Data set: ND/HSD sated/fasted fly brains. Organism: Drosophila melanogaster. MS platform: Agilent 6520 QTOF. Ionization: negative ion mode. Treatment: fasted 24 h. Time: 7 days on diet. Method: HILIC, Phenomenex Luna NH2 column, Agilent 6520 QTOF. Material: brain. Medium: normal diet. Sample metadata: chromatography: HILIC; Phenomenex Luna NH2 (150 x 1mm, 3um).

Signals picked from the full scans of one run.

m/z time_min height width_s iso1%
756.482 9.43 4.9e4 12 41
800.449 9.44 6.9e3 13 52
754.466 9.47 1.7e4 12 52
734.496 9.49 3.1e3 13 39
732.482 9.51 5.6e3 11 37
730.466 9.59 3.1e3 12 48
242.176 9.82 3.4e3 18 26
271.003 10.02 7.7e3 17 -
124.007 10.04 8.7e4 24 3
145.061 10.59 1.3e4 24 -
167.043 10.62 3.0e3 24 -
232.924 10.82 5.1e3 93 -
116.963 11.07 3.0e3 24 -
188.939 11.12 6.8e3 11 -
294.902 11.14 3.0e3 10 -
176.983 11.19 7.9e3 23 11
204.971 11.19 2.7e3 14 -
352.943 11.22 2.6e3 15 -
286.972 11.24 3.3e3 17 -
177.026 11.27 7.0e3 12 -
451.017 11.27 2.6e3 15 -
328.983 11.29 8.7e3 15 -
246.980 11.29 7.6e3 17 -
368.975 11.29 3.4e3 15 -
247.024 11.31 8.5e3 17 -
329.026 11.31 7.9e3 17 -
411.027 11.31 6.9e3 23 -
172.999 11.31 4.1e3 20 -
175.085 11.31 3.3e3 25 -
154.986 11.31 2.9e3 23 -
410.986 11.32 6.8e3 13 -
427.016 11.32 3.9e3 13 -
181.008 11.32 2.9e3 17 -
492.987 11.34 3.5e3 12 -
426.936 11.34 2.7e3 8 -
304.982 11.36 5.0e3 26 -
493.025 11.36 3.8e3 20 -
222.980 11.36 3.2e3 29 -
263.055 11.36 3.1e3 26 -
141.058 11.37 1.0e5 38 5
